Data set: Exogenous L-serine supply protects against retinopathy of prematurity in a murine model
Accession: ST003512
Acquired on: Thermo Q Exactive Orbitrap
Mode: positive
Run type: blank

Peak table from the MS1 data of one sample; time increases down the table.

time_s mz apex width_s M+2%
805 431.1017 1.3e4 8 -
805 449.0764 8.9e3 10 -
805 380.8936 8.2e3 34 -
808 199.1422 1.1e4 21 -
808 170.0920 6.9e3 21 -
808 100.0396 6.3e3 28 -
809 240.9897 2.8e4 76 -
809 354.8972 7.2e3 106 -
809 262.1391 6.9e3 55 -
809 173.0805 6.1e3 77 -
809 244.0923 6.0e3 29 -
811 218.9837 2.7e4 157 -
811 291.1291 1.7e4 11 -
811 215.1749 9.1e3 21 -
811 204.0433 7.6e3 113 -
816 145.0140 2.6e4 19 -
816 304.1607 1.6e4 41 -
816 360.8574 8.8e3 48 -
816 262.9062 7.5e3 95 -
816 242.9068 7.4e3 138 -
816 289.1611 6.7e3 86 -
816 296.9609 6.6e3 43 -
816 141.0657 6.1e3 10 -
816 314.2680 6.1e3 15 -
816 103.0869 5.9e3 30 -
816 122.0076 5.7e3 7 -
818 276.1547 1.4e4 25 -
818 421.1023 9.2e3 21 -
818 200.1833 6.8e3 29 -
818 122.1055 6.3e3 216 -
818 180.9035 6.3e3 94 -
818 124.1121 5.8e3 17 -
820 150.0547 6.4e3 29 -
820 212.1639 6.2e3 59 -
823 635.1404 3.9e4 8 -
823 246.1554 3.2e4 75 -
823 308.0802 1.0e4 7 -
823 290.1451 9.1e3 55 -
823 161.0957 6.7e3 61 -
824 326.0558 1.2e4 10 -
